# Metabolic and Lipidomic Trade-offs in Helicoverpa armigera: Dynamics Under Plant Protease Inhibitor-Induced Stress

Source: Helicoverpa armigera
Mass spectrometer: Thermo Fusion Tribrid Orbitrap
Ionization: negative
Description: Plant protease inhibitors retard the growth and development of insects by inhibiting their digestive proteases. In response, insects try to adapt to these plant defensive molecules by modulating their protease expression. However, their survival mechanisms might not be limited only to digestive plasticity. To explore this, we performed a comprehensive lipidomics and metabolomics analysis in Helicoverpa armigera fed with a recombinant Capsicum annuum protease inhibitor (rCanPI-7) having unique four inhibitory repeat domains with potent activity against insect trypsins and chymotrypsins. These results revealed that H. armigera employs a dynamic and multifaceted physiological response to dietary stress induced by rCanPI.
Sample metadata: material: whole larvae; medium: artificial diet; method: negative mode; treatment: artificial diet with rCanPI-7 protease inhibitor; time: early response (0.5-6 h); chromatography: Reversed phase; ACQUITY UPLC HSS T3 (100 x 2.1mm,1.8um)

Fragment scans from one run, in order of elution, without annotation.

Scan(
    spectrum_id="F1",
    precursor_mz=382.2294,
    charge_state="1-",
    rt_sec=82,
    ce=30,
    peaks=[(75.907, 3), (118.937, 3), (129.092, 9), (130.095, 7), (183.139, 8), (184.141, 4), (201.113, 5), (202.116, 4), (223.095, 6), (224.098, 8), (224.135, 5), (278.220, 4), (296.231, 4), (297.153, 5), (300.202, 4), (313.238, 11), (314.242, 100), (318.213, 9), (336.224, 14), (352.250, 8)]
)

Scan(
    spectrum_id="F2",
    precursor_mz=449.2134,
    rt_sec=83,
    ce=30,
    peaks=[(112.985, 47), (126.930, 2), (129.092, 7), (148.082, 2), (152.995, 3), (157.150, 2), (170.043, 3), (203.038, 2), (223.095, 22), (223.131, 4), (245.940, 2), (259.285, 3), (295.065, 3), (297.153, 11), (299.199, 6), (313.238, 100), (317.209, 10), (335.221, 35), (400.416, 3)]
)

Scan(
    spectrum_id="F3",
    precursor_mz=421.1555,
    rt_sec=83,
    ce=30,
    peaks=[(114.001, 32), (127.051, 57), (145.062, 100), (353.245, 99), (354.043, 33), (373.824, 36), (408.473, 42)]
)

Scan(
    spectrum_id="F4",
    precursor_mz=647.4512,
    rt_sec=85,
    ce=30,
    peaks=[(91.871, 8), (129.092, 9), (137.873, 8), (174.956, 11), (207.101, 6), (223.095, 29), (223.131, 11), (233.115, 8), (311.222, 37), (313.238, 100), (317.209, 15), (333.206, 10), (335.219, 41), (372.097, 8), (397.191, 33), (407.006, 8), (407.043, 7), (557.545, 8), (589.527, 7)]
)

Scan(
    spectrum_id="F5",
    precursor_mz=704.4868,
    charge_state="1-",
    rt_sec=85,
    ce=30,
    peaks=[(101.078, 2), (112.115, 2), (201.952, 2), (223.254, 2), (225.951, 2), (313.238, 13), (314.242, 3), (390.239, 100), (469.326, 2), (484.929, 2)]
)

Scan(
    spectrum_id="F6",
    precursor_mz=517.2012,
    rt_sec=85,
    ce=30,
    peaks=[(92.059, 5), (95.127, 5), (96.969, 5), (112.985, 74), (126.905, 13), (223.095, 35), (264.277, 6), (277.217, 9), (278.221, 10), (297.153, 12), (313.238, 100), (317.210, 12), (335.220, 65), (358.085, 6), (381.225, 13), (393.446, 6), (403.135, 7)]
)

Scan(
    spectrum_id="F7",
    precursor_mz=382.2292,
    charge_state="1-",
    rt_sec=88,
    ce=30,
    peaks=[(103.038, 3), (129.092, 5), (183.100, 5), (184.142, 3), (193.084, 5), (194.088, 4), (195.099, 4), (201.113, 21), (202.117, 17), (204.237, 4), (223.095, 18), (224.098, 21), (271.815, 4), (278.220, 5), (296.231, 8), (297.152, 6), (300.203, 5), (313.238, 6), (314.241, 100), (318.213, 13), (336.223, 5), (352.250, 10), (377.712, 4)]
)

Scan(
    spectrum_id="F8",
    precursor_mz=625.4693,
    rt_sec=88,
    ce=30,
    peaks=[(85.965, 3), (94.977, 4), (97.103, 3), (111.932, 4), (115.116, 4), (152.995, 4), (157.105, 3), (201.113, 5), (228.253, 4), (265.870, 4), (277.218, 4), (311.168, 7), (311.223, 35), (313.238, 100)]
)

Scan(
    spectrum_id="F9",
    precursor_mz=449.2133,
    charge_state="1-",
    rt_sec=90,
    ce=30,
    peaks=[(112.985, 35), (127.072, 3), (128.851, 2), (201.113, 3), (212.052, 3), (223.095, 46), (251.202, 5), (252.205, 21), (297.152, 7), (313.238, 100), (317.210, 15), (333.872, 3), (335.220, 31), (381.224, 3)]
)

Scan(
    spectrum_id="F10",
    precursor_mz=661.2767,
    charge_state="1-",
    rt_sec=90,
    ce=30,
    peaks=[(78.959, 19), (101.060, 4), (117.115, 6), (124.027, 5), (152.996, 100), (171.006, 63), (241.012, 17), (267.126, 5), (277.217, 24), (279.234, 13), (315.048, 16), (362.225, 5), (429.416, 5), (433.237, 11), (457.457, 5), (593.273, 48)]
)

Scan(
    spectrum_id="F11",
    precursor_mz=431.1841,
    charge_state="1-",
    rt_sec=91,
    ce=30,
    peaks=[(148.822, 41), (148.834, 100), (148.852, 42), (152.995, 74), (158.978, 21), (248.137, 19), (277.033, 19), (322.083, 20), (326.363, 19)]
)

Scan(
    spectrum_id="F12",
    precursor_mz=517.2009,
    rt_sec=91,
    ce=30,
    peaks=[(108.875, 6), (112.985, 45), (123.961, 6), (183.929, 7), (223.095, 23), (269.058, 7), (277.217, 17), (278.221, 11), (312.243, 7), (313.238, 100), (317.208, 7), (335.220, 34), (363.962, 7), (381.227, 14), (392.667, 8)]
)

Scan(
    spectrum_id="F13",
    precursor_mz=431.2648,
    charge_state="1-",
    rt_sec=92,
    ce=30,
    peaks=[(96.969, 18), (152.996, 100), (157.101, 15), (158.978, 22), (174.006, 13), (237.176, 14), (293.212, 23), (351.288, 13), (383.010, 13)]
)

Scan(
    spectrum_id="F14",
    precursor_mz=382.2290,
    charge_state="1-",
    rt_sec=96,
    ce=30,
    peaks=[(130.860, 15), (158.960, 14), (192.882, 15), (223.096, 17), (269.965, 17), (279.226, 17), (314.242, 100)]
)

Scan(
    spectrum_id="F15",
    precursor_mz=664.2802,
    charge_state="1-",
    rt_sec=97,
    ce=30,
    peaks=[(92.103, 3), (152.996, 58), (153.999, 7), (202.856, 2), (223.001, 8), (241.012, 15), (242.015, 5), (279.233, 12), (280.236, 29), (292.249, 3), (298.735, 3), (315.048, 23), (316.051, 11), (405.271, 3), (409.964, 3), (462.877, 3), (537.489, 3), (578.968, 3), (595.286, 4), (596.292, 100)]
)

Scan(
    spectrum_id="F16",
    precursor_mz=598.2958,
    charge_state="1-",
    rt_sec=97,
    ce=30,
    peaks=[(78.959, 6), (100.935, 5), (116.843, 4), (152.996, 94), (153.999, 17), (155.000, 32), (156.003, 5), (190.843, 4), (225.005, 8), (241.012, 20), (242.014, 9), (243.016, 15), (244.018, 8), (246.272, 4), (279.233, 23), (279.249, 4), (280.236, 72), (281.240, 24), (282.242, 19), (315.048, 12), (316.051, 15), (317.052, 22), (318.055, 8), (338.834, 5), (398.842, 5), (422.696, 5), (598.296, 100)]
)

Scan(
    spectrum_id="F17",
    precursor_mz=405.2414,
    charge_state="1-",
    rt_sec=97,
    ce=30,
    peaks=[(78.075, 76), (95.941, 86), (211.195, 83), (255.053, 100), (255.270, 91), (398.037, 85)]
)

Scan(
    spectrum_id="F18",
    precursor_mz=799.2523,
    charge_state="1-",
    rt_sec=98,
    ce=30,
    peaks=[(76.069, 5), (89.879, 5), (119.148, 6), (152.996, 27), (179.056, 7), (241.011, 10), (242.965, 7), (279.232, 8), (315.048, 18), (319.031, 5), (330.982, 6), (406.013, 6), (455.493, 6), (595.289, 100)]
)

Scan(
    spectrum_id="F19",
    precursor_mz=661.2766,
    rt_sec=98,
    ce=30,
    peaks=[(78.959, 25), (148.810, 13), (148.816, 15), (148.822, 16), (148.828, 16), (148.835, 42), (148.839, 13), (148.841, 17), (148.846, 18), (148.852, 12), (152.996, 100), (171.006, 59), (220.265, 10), (225.906, 8), (227.067, 12), (277.216, 12), (433.235, 24), (466.782, 9), (593.274, 21), (661.275, 10)]
)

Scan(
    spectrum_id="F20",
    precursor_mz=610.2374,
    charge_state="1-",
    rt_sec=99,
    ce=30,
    peaks=[(92.029, 1), (95.031, 2), (149.140, 1), (152.996, 33), (205.984, 2), (214.048, 2), (227.009, 2), (234.995, 1), (262.009, 8), (277.217, 100), (277.242, 2), (279.233, 2), (280.020, 9), (322.937, 2), (366.699, 2), (415.354, 2), (455.218, 10), (474.262, 23), (474.298, 2), (542.250, 42), (542.296, 2)]
)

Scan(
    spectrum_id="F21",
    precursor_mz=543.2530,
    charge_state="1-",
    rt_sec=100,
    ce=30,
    peaks=[(76.965, 1), (78.959, 2), (109.863, 1), (114.912, 1), (152.996, 37), (153.999, 4), (173.831, 1), (179.052, 1), (214.047, 2), (262.010, 4), (277.217, 35), (278.220, 100), (280.020, 5), (357.041, 2), (444.035, 1), (456.221, 3), (475.266, 6), (503.409, 1), (543.252, 10)]
)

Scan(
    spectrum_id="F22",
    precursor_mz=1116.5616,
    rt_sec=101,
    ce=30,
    peaks=[(87.069, 4), (118.891, 4), (152.996, 57), (223.001, 4), (241.012, 15), (249.102, 4), (259.097, 4), (279.233, 33), (311.256, 4), (315.048, 20), (339.341, 3), (353.792, 3), (494.842, 4), (506.910, 4), (518.351, 4), (571.327, 4), (595.289, 100), (595.340, 7), (608.168, 3), (626.842, 4), (757.101, 3), (1064.891, 4)]
)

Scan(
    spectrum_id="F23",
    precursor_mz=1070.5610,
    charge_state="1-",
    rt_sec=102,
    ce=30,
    peaks=[(77.094, 2), (82.978, 2), (100.059, 2), (152.996, 45), (158.070, 2), (166.837, 2), (223.001, 5), (241.012, 13), (279.233, 28), (315.048, 20), (337.304, 2), (520.070, 2), (520.840, 2), (580.881, 2), (595.234, 5), (595.289, 100), (719.419, 2), (922.199, 2)]
)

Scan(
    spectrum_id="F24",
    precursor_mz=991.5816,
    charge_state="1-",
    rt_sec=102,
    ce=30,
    peaks=[(214.048, 3), (277.217, 100), (474.262, 12)]
)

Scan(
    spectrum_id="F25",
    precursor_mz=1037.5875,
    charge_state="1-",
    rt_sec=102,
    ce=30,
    peaks=[(78.033, 2), (78.959, 3), (152.996, 100), (171.006, 5), (220.758, 2), (236.032, 2), (237.082, 2), (238.936, 2), (380.037, 2), (433.236, 65), (513.770, 2), (520.268, 15), (569.348, 2), (616.464, 2), (782.877, 2)]
)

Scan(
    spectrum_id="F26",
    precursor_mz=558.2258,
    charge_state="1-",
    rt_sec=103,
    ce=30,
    peaks=[(106.976, 2), (152.995, 29), (165.864, 2), (214.048, 3), (277.217, 100), (277.984, 3), (295.993, 4), (328.943, 2), (420.481, 2), (465.770, 2), (474.265, 3), (481.743, 2), (484.530, 2), (520.772, 2), (558.223, 4)]
)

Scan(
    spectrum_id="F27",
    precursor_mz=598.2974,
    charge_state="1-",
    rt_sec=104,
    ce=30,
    peaks=[(82.895, 4), (97.943, 4), (152.996, 85), (153.999, 18), (155.000, 25), (168.936, 5), (223.001, 6), (225.006, 7), (233.937, 4), (241.012, 11), (242.015, 6), (243.016, 13), (278.219, 4), (279.233, 15), (280.236, 48), (281.239, 24), (282.242, 18), (315.049, 5), (316.052, 8), (317.053, 24), (318.057, 8), (406.813, 4), (439.273, 4), (495.652, 4), (495.985, 5), (504.369, 4), (523.752, 4), (598.298, 100)]
)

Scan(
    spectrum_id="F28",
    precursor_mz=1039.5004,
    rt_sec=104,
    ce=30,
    peaks=[(78.926, 5), (86.073, 5), (123.089, 5), (152.996, 61), (153.999, 8), (180.120, 5), (277.217, 100), (339.096, 4), (433.237, 15), (434.239, 23), (435.242, 8), (474.264, 17), (527.120, 5), (542.252, 12), (680.518, 5), (992.700, 6)]
)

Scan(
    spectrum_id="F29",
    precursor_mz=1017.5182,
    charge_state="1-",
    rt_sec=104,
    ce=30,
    peaks=[(84.946, 5), (91.065, 5), (94.004, 6), (152.996, 100), (171.007, 7), (251.968, 5), (262.010, 8), (277.218, 9), (389.281, 5), (390.042, 6), (432.878, 6), (433.236, 56), (455.221, 7), (520.271, 12), (542.249, 41)]
)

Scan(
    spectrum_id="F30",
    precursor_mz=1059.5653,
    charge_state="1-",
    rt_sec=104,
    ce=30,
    peaks=[(100.971, 4), (152.996, 26), (160.839, 4), (162.946, 5), (209.129, 5), (214.048, 6), (247.033, 5), (277.217, 100), (280.020, 5), (455.218, 10), (462.322, 5), (474.263, 39), (508.318, 5), (522.794, 5), (542.250, 45), (678.090, 5), (750.531, 6), (822.842, 6)]
)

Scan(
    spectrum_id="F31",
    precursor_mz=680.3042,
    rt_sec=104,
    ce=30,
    peaks=[(100.136, 5), (107.861, 5), (152.996, 100), (160.136, 5), (172.173, 6), (190.924, 6), (213.790, 5), (271.209, 7), (277.218, 6), (279.233, 44), (324.935, 6), (406.909, 7), (433.235, 28), (476.277, 9), (614.458, 9), (636.306, 7), (640.066, 7), (650.294, 18)]
)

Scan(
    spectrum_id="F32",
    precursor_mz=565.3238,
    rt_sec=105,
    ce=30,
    peaks=[(87.077, 3), (100.933, 15), (126.129, 4), (126.829, 3), (148.812, 8), (148.820, 9), (148.827, 12), (148.835, 20), (148.843, 9), (148.850, 8), (148.857, 5), (148.865, 4), (152.995, 4), (158.975, 8), (167.962, 3), (221.070, 4), (277.217, 41), (278.220, 100), (279.223, 59), (280.226, 42), (505.303, 12)]
)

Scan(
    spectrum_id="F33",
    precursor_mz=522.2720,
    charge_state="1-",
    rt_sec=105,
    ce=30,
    peaks=[(78.959, 3), (152.996, 100), (153.999, 26), (155.000, 31), (171.006, 5), (172.010, 1), (173.010, 2), (433.235, 2), (434.239, 4), (435.242, 20)]
)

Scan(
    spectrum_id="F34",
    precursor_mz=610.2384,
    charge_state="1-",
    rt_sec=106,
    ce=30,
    peaks=[(78.959, 1), (95.960, 1), (98.903, 1), (112.985, 2), (124.059, 1), (140.011, 1), (152.996, 23), (196.038, 2), (214.049, 2), (221.155, 1), (262.010, 4), (277.217, 100), (279.233, 2), (280.020, 5), (455.218, 10), (474.262, 24), (482.922, 1), (515.205, 1), (530.844, 1), (542.249, 28)]
)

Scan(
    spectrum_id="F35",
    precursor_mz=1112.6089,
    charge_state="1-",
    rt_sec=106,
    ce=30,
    peaks=[(148.992, 4), (152.996, 33), (156.867, 4), (163.212, 5), (214.146, 4), (223.000, 4), (241.012, 12), (279.233, 24), (315.048, 14), (366.085, 4), (583.005, 4), (595.289, 100), (994.389, 5)]
)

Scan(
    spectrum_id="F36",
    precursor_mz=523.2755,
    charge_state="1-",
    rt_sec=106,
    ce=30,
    peaks=[(78.959, 9), (97.876, 3), (150.057, 3), (152.996, 100), (153.999, 29), (155.000, 76), (155.129, 3), (156.003, 11), (170.089, 3), (171.006, 4), (434.241, 9), (435.244, 10), (436.244, 24)]
)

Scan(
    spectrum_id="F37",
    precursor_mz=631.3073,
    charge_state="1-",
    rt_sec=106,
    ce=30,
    peaks=[(112.985, 100), (113.988, 5), (152.996, 5), (167.801, 5), (277.217, 8), (278.221, 8), (295.013, 5), (308.772, 6), (315.254, 94), (383.901, 5), (504.703, 5), (525.945, 5), (562.083, 5)]
)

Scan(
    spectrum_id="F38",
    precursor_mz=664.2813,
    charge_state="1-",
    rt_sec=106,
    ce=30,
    peaks=[(77.087, 6), (148.812, 9), (148.822, 15), (148.833, 25), (148.843, 13), (148.853, 12), (148.863, 6), (152.996, 56), (206.852, 6), (241.012, 16), (241.973, 7), (279.233, 21), (280.237, 29), (315.048, 21), (316.051, 9), (343.207, 6), (554.405, 6), (596.292, 100), (598.699, 6)]
)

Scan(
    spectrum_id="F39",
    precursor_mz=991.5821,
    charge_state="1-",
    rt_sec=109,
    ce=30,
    peaks=[(108.965, 1), (116.155, 1), (120.926, 1), (124.902, 2), (128.889, 1), (135.040, 1), (140.176, 1), (155.876, 1), (196.038, 2), (198.827, 1), (214.048, 3), (221.280, 2), (277.217, 100), (315.093, 1), (454.742, 2), (474.262, 21), (568.472, 2), (602.505, 2)]
)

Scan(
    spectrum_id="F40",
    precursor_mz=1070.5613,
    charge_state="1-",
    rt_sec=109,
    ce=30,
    peaks=[(85.095, 4), (114.063, 4), (116.133, 4), (132.006, 5), (152.995, 28), (154.122, 4), (223.001, 7), (241.012, 11), (279.233, 34), (303.108, 4), (315.049, 17), (321.069, 4), (407.325, 4), (489.528, 4), (493.317, 4), (595.289, 100), (652.291, 4)]
)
